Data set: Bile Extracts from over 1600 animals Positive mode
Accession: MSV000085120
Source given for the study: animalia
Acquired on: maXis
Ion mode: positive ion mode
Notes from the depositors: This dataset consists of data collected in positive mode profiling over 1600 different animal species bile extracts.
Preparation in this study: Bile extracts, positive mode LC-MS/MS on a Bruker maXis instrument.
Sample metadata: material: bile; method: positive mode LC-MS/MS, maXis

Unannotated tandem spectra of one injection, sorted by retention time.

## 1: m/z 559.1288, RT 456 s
<masses>184.073 223.062 224.059 224.082 225.054 227.030 285.993 287.003 288.015 299.073 300.059 301.062 303.016 305.020 307.224 341.037 355.039 355.076 356.065 357.056 402.150 559.129</masses>
<heights>0.06 0.14 0.04 0.03 0.09 0.06 0.03 0.08 0.05 0.04 0.06 0.11 0.05 0.04 0.03 0.03 0.03 0.06 0.06 0.05 0.03 1.00</heights>

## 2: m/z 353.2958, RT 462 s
<masses>125.001 184.072 185.079 186.078 256.264 264.267 265.268</masses>
<heights>0.11 1.00 0.04 0.03 0.06 0.55 0.10</heights>

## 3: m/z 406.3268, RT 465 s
<masses>121.069 125.002 133.101 135.004 147.090 159.118 161.098 175.111 177.065 184.073 184.995 185.072 189.022 264.269 265.237 291.956 360.274 404.316</masses>
<heights>0.04 0.15 0.07 0.10 0.06 0.08 0.07 0.04 0.05 1.00 0.04 0.06 0.05 0.43 0.05 0.05 0.05 0.08</heights>

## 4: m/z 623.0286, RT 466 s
<masses>184.078 287.950 290.932 291.942 331.938 351.959 393.969 395.949 413.976 415.973 455.987 457.967 475.992 477.936 477.989 539.876 539.915 540.006 541.025 558.018 559.020 623.034</masses>
<heights>0.07 0.06 0.05 0.10 0.12 0.10 0.26 0.07 0.15 0.14 0.18 0.08 0.22 0.11 0.37 0.05 0.09 1.00 0.06 0.33 0.05 0.92</heights>

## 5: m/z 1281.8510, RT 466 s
<masses>184.073 264.265 274.064 274.093 275.096 292.102 318.306 628.604 630.617 646.602 648.624 649.554 649.633 666.430 666.522 666.643 667.568 667.639 668.637 725.569 726.572 828.682</masses>
<heights>0.21 0.10 0.06 0.27 0.13 0.24 0.07 0.06 0.12 0.07 0.29 0.09 0.23 0.08 0.14 1.00 0.10 0.65 0.23 0.06 0.06 0.09</heights>

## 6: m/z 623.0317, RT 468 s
<masses>125.995 184.070 287.951 289.942 290.929 291.937 329.950 331.947 351.959 352.944 373.967 393.974 413.972 415.976 455.988 475.984 477.988 520.006 540.009 541.008 558.015 623.032</masses>
<heights>0.06 0.16 0.10 0.08 0.08 0.09 0.07 0.17 0.11 0.07 0.08 0.24 0.14 0.18 0.27 0.19 0.42 0.07 0.87 0.14 0.40 1.00</heights>

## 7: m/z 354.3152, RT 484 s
<masses>125.000 125.104 184.072 185.073 212.182 225.086 264.201 264.264 265.277</masses>
<heights>0.16 0.05 1.00 0.06 0.06 0.05 0.06 0.29 0.08</heights>

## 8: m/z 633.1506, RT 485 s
<masses>151.048 167.051 179.036 184.070 214.078 223.067 224.054 225.046 226.039 227.047 252.269 264.267 265.270 274.091 285.007 299.060 300.065 303.010 355.063 356.070 357.063 633.148</masses>
<heights>0.03 0.03 0.03 0.03 0.04 0.03 0.03 0.04 0.03 0.03 0.04 0.17 0.04 0.02 0.03 0.08 0.04 0.03 0.04 0.03 0.05 1.00</heights>

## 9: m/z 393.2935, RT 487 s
<masses>149.025 150.007 150.028 157.102 167.035 184.072 264.270 265.275 281.171 282.162 393.294</masses>
<heights>1.00 0.05 0.05 0.04 0.04 0.32 0.08 0.04 0.11 0.03 0.51</heights>

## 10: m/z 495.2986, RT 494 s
<masses>95.090 184.074 256.907 268.293 270.310 392.318 400.458 493.389 495.304</masses>
<heights>0.13 0.23 0.10 0.23 0.22 0.11 0.11 0.20 1.00</heights>

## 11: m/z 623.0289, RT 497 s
<masses>184.069 245.926 247.933 264.272 269.944 289.944 331.958 351.957 352.943 373.968 393.972 413.975 415.981 455.985 457.982 475.993 477.987 540.004 541.004 558.016 559.030 623.029</masses>
<heights>0.08 0.07 0.07 0.22 0.08 0.10 0.18 0.10 0.10 0.09 0.34 0.16 0.18 0.22 0.07 0.27 0.44 1.00 0.08 0.40 0.09 0.94</heights>

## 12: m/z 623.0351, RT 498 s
<masses>264.267 269.941 287.947 289.937 290.931 331.951 351.961 353.951 371.969 393.971 395.954 413.979 415.973 455.991 457.987 475.995 477.982 540.005 541.005 541.999 558.018 623.028</masses>
<heights>0.17 0.15 0.12 0.10 0.11 0.10 0.12 0.13 0.09 0.19 0.09 0.30 0.16 0.21 0.10 0.32 0.36 1.00 0.17 0.09 0.32 0.95</heights>

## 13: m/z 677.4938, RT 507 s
<masses>184.076 220.102 221.119 250.149 357.215 421.218 449.277 674.495 675.506 677.494</masses>
<heights>0.28 0.04 0.04 0.07 0.04 0.04 0.04 0.13 0.05 1.00</heights>

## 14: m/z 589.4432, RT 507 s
<masses>111.047 226.952 228.056 264.260 264.278 464.318 587.451 589.440</masses>
<heights>0.05 0.05 0.04 0.05 0.05 0.05 0.06 1.00</heights>

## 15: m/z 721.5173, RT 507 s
<masses>125.004 143.086 147.114 167.037 176.061 184.073 185.080 203.177 264.269 266.284 274.090 277.239 279.264 361.266 364.270 442.302 520.497 542.488 577.509 666.479</masses>
<heights>0.05 0.03 0.06 0.05 0.03 1.00 0.10 0.04 0.15 0.04 0.05 0.04 0.04 0.14 0.05 0.04 0.03 0.05 0.04 0.03</heights>

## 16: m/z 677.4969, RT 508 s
<masses>139.038 169.186 184.073 234.146 252.883 264.279 279.267 284.173 313.046 324.199 351.243 357.207 358.154 561.231 607.512 674.514 675.178 675.515 677.497</masses>
<heights>0.03 0.04 0.28 0.04 0.04 0.04 0.05 0.04 0.04 0.04 0.04 0.04 0.03 0.03 0.03 0.04 0.03 0.10 1.00</heights>

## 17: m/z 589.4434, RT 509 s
<masses>95.094 110.106 111.082 132.985 153.048 184.881 188.067 223.047 250.172 261.227 265.191 323.171 379.106 463.303 587.582 589.442</masses>
<heights>0.03 0.03 0.03 0.04 0.03 0.05 0.03 0.03 0.03 0.08 0.03 0.03 0.03 0.05 0.03 1.00</heights>

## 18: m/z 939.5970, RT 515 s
<masses>146.980 184.074 219.174 220.182 305.974 307.979 326.234 474.223 583.359 621.452 621.489 622.481 745.444 745.489 804.463 804.547 805.501 805.554 935.537 937.549 937.602 939.593</masses>
<heights>0.05 0.03 0.02 0.01 0.06 0.01 0.02 0.02 0.02 0.02 0.06 0.02 0.02 0.02 0.02 0.08 0.02 0.03 0.01 0.03 0.03 1.00</heights>

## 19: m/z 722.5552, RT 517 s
<masses>121.105 131.083 148.035 184.073 185.081 203.180 264.269 266.254 266.287 269.208 269.230 274.088 277.123 279.264 282.281 292.102 361.267 364.253 542.478 719.439 720.461 722.553</masses>
<heights>0.04 0.04 0.05 1.00 0.14 0.05 0.06 0.04 0.06 0.04 0.06 0.12 0.04 0.08 0.08 0.04 0.24 0.08 0.08 0.05 0.04 0.88</heights>

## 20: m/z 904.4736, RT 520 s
<masses>104.109 146.981 184.076 203.163 257.940 260.926 264.272 282.271 303.990 305.980 306.937 306.978 307.990 599.493 602.248 621.462 666.376 778.596 822.672 823.524 823.628 904.475</masses>
<heights>0.05 0.06 0.13 0.05 0.07 0.06 0.09 0.08 0.09 1.00 0.07 0.23 0.08 0.06 0.14 0.06 0.05 0.06 0.11 0.06 0.07 0.19</heights>

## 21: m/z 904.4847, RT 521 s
<masses>104.091 104.111 154.071 260.912 264.252 289.985 303.964 305.980 306.982 493.295 541.189 602.213 602.260 619.471 759.331 776.607 822.576 822.651 823.470 823.663 824.631 904.483</masses>
<heights>0.05 0.11 0.05 0.07 0.05 0.06 0.06 1.00 0.18 0.04 0.05 0.05 0.06 0.04 0.05 0.05 0.05 0.07 0.06 0.10 0.06 0.21</heights>

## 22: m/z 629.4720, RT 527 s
<masses>105.070 136.038 139.145 161.145 169.043 196.055 241.200 252.270 264.260 313.275 349.237 350.234 351.227 429.323 541.515 597.468 627.384 627.463 629.475</masses>
<heights>0.03 0.02 0.02 0.02 0.02 0.05 0.02 0.04 0.07 0.02 0.06 0.03 0.03 0.02 0.02 0.02 0.02 0.04 1.00</heights>

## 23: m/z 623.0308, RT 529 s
<masses>289.937 290.921 291.944 313.161 331.952 351.962 352.950 353.959 373.969 391.977 393.968 413.969 415.973 416.943 455.986 457.984 475.993 477.987 540.009 541.015 558.014 623.031</masses>
<heights>0.09 0.07 0.10 0.07 0.15 0.12 0.08 0.07 0.08 0.08 0.33 0.21 0.17 0.10 0.26 0.13 0.19 0.45 1.00 0.16 0.28 0.67</heights>

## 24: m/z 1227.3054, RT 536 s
<masses>284.989 299.042 299.064 355.065 356.069 357.062 359.047 360.004 371.094 372.076 372.106 374.081 375.090 429.094 433.085 649.512 798.554 804.554 806.599 1225.042 1225.317 1227.306</masses>
<heights>0.06 0.05 0.05 0.08 0.11 0.10 0.06 0.07 0.11 0.07 0.11 0.06 0.05 0.07 0.06 0.05 0.06 0.11 0.06 0.05 0.58 1.00</heights>

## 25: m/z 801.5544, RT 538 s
<masses>146.982 164.007 184.075 185.059 264.272 313.268 521.290 599.495 600.527 615.494 616.482 621.481 622.491 631.507 739.506 740.467 745.414 745.478 746.468 798.518 798.562 801.552</masses>
<heights>0.77 0.09 1.00 0.06 0.06 0.15 0.10 0.21 0.07 0.17 0.09 0.98 0.26 0.07 0.06 0.06 0.14 0.37 0.13 0.07 0.07 0.28</heights>

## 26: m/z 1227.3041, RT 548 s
<masses>299.071 300.059 301.061 355.067 356.076 357.059 357.069 359.026 371.098 372.103 373.100 374.098 429.093 430.091 431.084 446.124 447.096 448.114 1225.100 1225.305 1227.307</masses>
<heights>0.03 0.03 0.04 0.10 0.04 0.05 0.05 0.03 0.07 0.04 0.07 0.03 0.03 0.05 0.05 0.02 0.03 0.03 0.05 0.76 1.00</heights>

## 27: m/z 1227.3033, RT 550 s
<masses>299.059 355.065 356.071 357.067 371.092 372.105 373.095 1225.308 1227.303</masses>
<heights>0.03 0.06 0.04 0.04 0.03 0.03 0.03 0.87 1.00</heights>

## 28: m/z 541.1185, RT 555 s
<masses>167.033 167.051 169.049 256.266 265.259 283.236 300.057 301.050 302.059 311.302 541.118</masses>
<heights>0.02 0.02 0.02 0.02 0.02 0.02 0.05 0.03 0.02 0.02 1.00</heights>

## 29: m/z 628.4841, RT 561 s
<masses>158.966 164.926 226.922 226.953 286.007 339.198 357.033 373.244 487.356 560.500 561.373 561.430 561.491 562.505 625.494 626.460</masses>
<heights>0.04 0.03 0.03 0.04 0.04 0.04 0.04 0.03 0.03 1.00 0.06 0.04 0.48 0.11 0.03 0.03</heights>

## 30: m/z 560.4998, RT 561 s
<masses>135.003 158.964 161.129 163.156 175.154 184.888 209.144 257.053 270.246 278.193 302.214 539.469 557.454 560.494</masses>
<heights>0.02 0.02 0.02 0.02 0.02 0.04 0.02 0.02 0.02 0.02 0.02 0.03 0.03 1.00</heights>

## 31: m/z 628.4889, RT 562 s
<masses>158.963 223.055 225.045 226.958 299.039 310.148 317.083 340.358 352.167 356.220 375.216 439.358 560.402 560.497 561.453 561.508 562.470 569.386 626.679</masses>
<heights>0.06 0.05 0.10 0.05 0.08 0.05 0.05 0.06 0.05 0.05 0.05 0.05 0.12 1.00 0.14 0.34 0.08 0.07 0.05</heights>

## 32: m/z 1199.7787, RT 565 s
<masses>226.941 729.296 1197.769 1199.784</masses>
<heights>0.04 0.04 0.07 1.00</heights>

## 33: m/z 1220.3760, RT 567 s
<masses>223.065 239.098 285.007 297.084 299.024 299.058 300.048 355.069 356.071 357.065 359.026 371.101 372.101 373.089 374.089 429.093 430.091 445.122 446.122 447.107 503.109 519.151</masses>
<heights>0.25 0.17 0.15 0.19 0.10 0.64 0.20 0.96 0.39 0.24 0.39 1.00 0.19 0.25 0.12 0.43 0.33 0.22 0.14 0.13 0.12 0.11</heights>

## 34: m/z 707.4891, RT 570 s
<masses>104.103 134.991 161.983 184.073 216.910 325.214 637.496 639.382 639.496 640.499 641.501 705.512</masses>
<heights>0.04 0.04 0.04 0.16 0.04 0.08 0.05 0.06 1.00 0.51 0.15 0.04</heights>

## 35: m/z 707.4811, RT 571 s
<masses>132.981 184.074 569.369 639.492 640.359 640.498 641.500</masses>
<heights>0.04 0.08 0.03 1.00 0.04 0.36 0.11</heights>

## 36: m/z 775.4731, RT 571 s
<masses>120.966 124.992 158.963 162.044 164.008 164.899 184.045 184.070 185.079 185.139 200.953 307.251 385.269 431.041 639.318 639.494 640.485 641.503 662.407</masses>
<heights>0.05 0.05 0.07 0.05 0.08 0.06 0.09 0.55 0.09 0.05 0.07 0.05 0.12 0.05 0.08 1.00 0.48 0.13 0.06</heights>

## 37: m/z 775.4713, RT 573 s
<masses>119.089 146.984 158.960 162.059 184.071 226.917 240.185 359.261 385.278 453.294 466.341 491.230 639.325 639.492 640.497 641.526 731.487 758.554 772.572 773.567</masses>
<heights>0.07 0.05 0.07 0.06 0.60 0.05 0.05 0.06 0.10 0.05 0.05 0.06 0.06 1.00 0.33 0.09 0.05 0.06 0.05 0.05</heights>

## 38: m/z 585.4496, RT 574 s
<masses>158.962 176.069 216.929 226.950 257.912 282.281 529.365 530.384 585.449</masses>
<heights>0.05 0.05 0.05 0.07 0.06 0.05 0.13 0.08 1.00</heights>

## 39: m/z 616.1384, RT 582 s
<masses>167.061 216.930 239.095 240.096 241.091 242.084 285.004 286.015 287.010 299.059 301.054 302.053 356.068 357.061 358.070 359.061 377.069 418.030 421.993 422.988 613.479 616.144</masses>
<heights>0.13 0.14 0.21 0.28 0.48 0.13 0.16 0.20 0.28 0.16 0.37 0.19 0.29 0.37 0.46 0.38 0.13 0.12 0.23 0.12 0.20 1.00</heights>

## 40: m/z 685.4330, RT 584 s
<masses>685.433</masses>
<heights>1.00</heights>

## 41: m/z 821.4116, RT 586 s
<masses>226.955 282.273 685.242 685.289 685.429 686.316 686.435 687.446 726.425</masses>
<heights>0.03 0.04 0.06 0.06 1.00 0.05 0.46 0.14 0.04</heights>

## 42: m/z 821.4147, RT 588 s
<masses>153.149 158.958 159.112 160.969 184.072 216.920 226.949 264.253 282.281 283.275 473.411 615.498 616.488 638.602 657.629 685.375 685.431 686.277 686.438 687.453 764.532 809.043</masses>
<heights>0.04 0.18 0.05 0.04 0.07 0.04 0.17 0.04 0.04 0.05 0.04 0.11 0.06 0.04 0.05 0.32 1.00 0.04 0.37 0.08 0.04 0.04</heights>

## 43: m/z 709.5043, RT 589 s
<masses>184.074 240.973 439.179 440.207 495.255 496.270 551.198 551.336 552.329 575.493 607.389 608.404 609.409 639.469 641.349 641.508 642.518 643.504 663.456 664.394 664.437 707.160</masses>
<heights>0.06 0.04 0.04 0.05 0.15 0.09 0.04 0.25 0.11 0.04 0.19 0.15 0.05 0.08 0.08 1.00 0.50 0.09 0.23 0.08 0.09 0.05</heights>

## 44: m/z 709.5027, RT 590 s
<masses>134.997 184.079 495.206 495.264 496.270 551.325 552.338 553.336 577.482 607.383 608.398 639.482 640.511 641.297 641.356 641.510 642.514 643.365 643.422 643.511 644.511 663.447</masses>
<heights>0.03 0.04 0.04 0.18 0.06 0.14 0.05 0.04 0.04 0.11 0.05 0.05 0.04 0.03 0.06 1.00 0.33 0.04 0.04 0.10 0.03 0.10</heights>

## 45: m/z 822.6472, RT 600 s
<masses>158.971 167.057 184.072 218.921 226.954 264.276 491.208 559.527 588.515 639.470 641.501 642.444 685.412 685.457 686.404 686.445 694.477 804.588 822.654</masses>
<heights>0.08 0.04 0.04 0.05 0.05 0.05 0.03 0.04 0.04 0.03 0.05 0.03 0.06 0.10 0.03 0.05 0.03 0.03 1.00</heights>

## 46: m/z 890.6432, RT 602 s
<masses>135.002 145.127 158.950 203.049 226.914 226.954 266.185 301.211 312.964 322.905 384.894 422.901 437.035 477.864 822.423 822.642 823.568 823.649 824.635 844.637</masses>
<heights>0.08 0.06 0.08 0.07 0.06 0.17 0.06 0.06 0.06 0.06 0.07 0.05 0.05 0.12 0.06 1.00 0.15 0.49 0.11 0.06</heights>

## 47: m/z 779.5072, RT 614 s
<masses>163.031 184.073 185.072 216.907 226.937 265.262 302.919 327.235 599.569 643.394 643.509 644.521 645.557 777.461</masses>
<heights>0.05 1.00 0.05 0.04 0.05 0.04 0.04 0.04 0.03 0.03 0.26 0.14 0.05 0.04</heights>

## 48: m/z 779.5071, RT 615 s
<masses>158.965 163.000 180.991 184.072 184.960 185.077 324.285 597.489 641.495 642.499 643.331 643.527 644.416 644.533 645.543 722.396 779.512</masses>
<heights>0.05 0.04 0.04 1.00 0.04 0.13 0.04 0.07 0.05 0.06 0.05 0.24 0.05 0.23 0.08 0.04 0.05</heights>

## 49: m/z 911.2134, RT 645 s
<masses>167.053 221.092 225.039 226.956 239.091 240.096 299.062 300.067 301.063 355.011 355.061 356.072 357.063 359.029 360.022 361.014 420.001 429.084 430.089 431.091 432.088 911.214</masses>
<heights>0.31 0.11 0.23 0.10 0.55 0.42 0.32 0.15 0.20 0.13 0.22 0.32 0.17 0.34 0.24 0.22 0.10 0.14 0.24 0.24 0.14 1.00</heights>

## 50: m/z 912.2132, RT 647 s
<masses>167.055 168.057 226.034 239.099 240.099 241.098 299.023 299.066 301.063 355.068 356.072 357.072 358.071 359.024 359.995 360.021 361.029 429.088 430.096 431.076 432.086 912.210</masses>
<heights>0.22 0.12 0.09 0.29 0.09 0.08 0.08 0.18 0.11 0.28 0.13 0.10 0.09 0.18 0.08 0.17 0.15 0.11 0.13 0.12 0.17 1.00</heights>

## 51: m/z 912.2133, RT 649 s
<masses>167.058 225.035 239.097 240.095 241.091 283.050 299.060 300.064 301.050 355.029 355.073 356.056 357.074 358.060 359.029 360.024 361.021 375.073 429.090 430.084 431.082 912.224</masses>
<heights>0.35 0.16 0.24 0.12 0.22 0.08 0.17 0.28 0.16 0.10 0.16 0.10 0.26 0.15 0.15 0.12 0.15 0.12 0.13 0.15 0.27 1.00</heights>

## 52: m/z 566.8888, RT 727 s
<masses>158.963 159.963 160.035 226.951 294.936</masses>
<heights>0.78 0.04 0.05 1.00 0.12</heights>

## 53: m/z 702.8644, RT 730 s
<masses>158.943 158.965 184.071 226.953 228.956 294.939 362.923</masses>
<heights>0.06 0.28 0.15 1.00 0.04 0.04 0.07</heights>

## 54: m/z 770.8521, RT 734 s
<masses>158.964 226.952 294.933 341.305 362.924 430.912 627.539 628.523</masses>
<heights>0.17 1.00 0.05 0.04 0.18 0.09 0.07 0.03</heights>

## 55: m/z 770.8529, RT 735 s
<masses>123.122 158.961 184.075 203.183 226.950 227.952 341.306 342.308 362.924 430.911 627.531 628.532</masses>
<heights>0.03 0.12 0.12 0.04 1.00 0.04 0.20 0.07 0.16 0.07 0.22 0.10</heights>

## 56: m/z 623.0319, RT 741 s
<masses>125.993 264.272 287.935 309.950 331.948 351.959 373.947 373.976 393.905 393.969 413.977 415.973 455.989 457.996 476.000 477.987 478.980 540.003 541.012 558.016 559.015 623.034</masses>
<heights>0.07 0.07 0.07 0.08 0.13 0.11 0.06 0.07 0.06 0.30 0.19 0.14 0.27 0.07 0.23 0.39 0.09 0.81 0.15 0.34 0.06 1.00</heights>

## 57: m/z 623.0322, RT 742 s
<masses>247.940 248.983 264.274 269.934 274.931 287.950 331.957 333.954 352.952 353.961 393.969 413.975 415.973 455.992 457.982 475.994 477.990 478.985 540.006 541.003 558.017 623.029</masses>
<heights>0.05 0.05 0.05 0.07 0.05 0.10 0.09 0.08 0.06 0.07 0.20 0.13 0.18 0.19 0.08 0.22 0.39 0.07 1.00 0.10 0.31 0.91</heights>

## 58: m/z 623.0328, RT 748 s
<masses>204.978 247.933 289.943 290.928 291.938 329.952 331.955 351.955 353.960 373.964 393.969 413.976 415.969 455.987 457.982 475.994 476.998 477.990 540.005 541.008 558.014 623.033</masses>
<heights>0.05 0.05 0.08 0.05 0.07 0.04 0.18 0.09 0.07 0.05 0.26 0.13 0.17 0.22 0.07 0.28 0.05 0.40 1.00 0.13 0.32 0.88</heights>

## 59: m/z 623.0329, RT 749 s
<masses>269.931 289.947 291.941 311.948 331.949 351.959 373.963 391.965 393.971 395.968 413.976 415.970 455.985 457.985 475.990 477.988 478.991 540.005 541.009 558.019 559.020 623.033</masses>
<heights>0.06 0.07 0.05 0.08 0.13 0.06 0.06 0.05 0.25 0.07 0.18 0.14 0.23 0.07 0.24 0.41 0.07 1.00 0.14 0.32 0.05 0.79</heights>

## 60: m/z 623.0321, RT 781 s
<masses>269.936 287.949 289.942 291.934 329.957 331.951 351.961 353.956 393.970 395.969 413.976 415.972 416.964 455.980 457.983 475.995 477.990 540.007 541.009 558.017 559.028 623.031</masses>
<heights>0.05 0.05 0.08 0.05 0.05 0.10 0.11 0.06 0.23 0.05 0.16 0.15 0.05 0.17 0.07 0.20 0.39 1.00 0.08 0.36 0.05 0.90</heights>

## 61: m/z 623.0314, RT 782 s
<masses>269.939 287.943 289.948 290.926 291.943 331.954 333.946 351.961 353.953 393.971 413.976 415.971 416.962 455.985 457.975 475.995 477.988 478.987 540.008 541.006 558.017 623.032</masses>
<heights>0.04 0.06 0.09 0.05 0.06 0.15 0.05 0.10 0.06 0.27 0.16 0.13 0.05 0.19 0.07 0.24 0.34 0.05 1.00 0.11 0.35 0.88</heights>

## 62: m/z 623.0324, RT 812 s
<masses>289.939 290.926 329.957 331.952 351.961 353.960 373.963 391.966 393.970 395.967 413.979 415.971 455.990 457.979 475.993 476.992 477.989 478.978 540.007 541.006 558.018 623.032</masses>
<heights>0.07 0.04 0.06 0.13 0.11 0.05 0.04 0.04 0.25 0.04 0.12 0.15 0.23 0.06 0.19 0.04 0.37 0.05 1.00 0.11 0.37 0.86</heights>

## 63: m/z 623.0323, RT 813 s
<masses>204.976 269.936 287.949 289.947 291.939 331.957 333.951 351.960 353.955 393.970 395.958 413.978 415.974 455.990 457.984 475.995 477.989 478.993 540.004 541.008 558.015 623.031</masses>
<heights>0.04 0.06 0.05 0.07 0.05 0.13 0.06 0.09 0.07 0.25 0.05 0.15 0.15 0.21 0.05 0.22 0.46 0.05 1.00 0.10 0.33 0.92</heights>
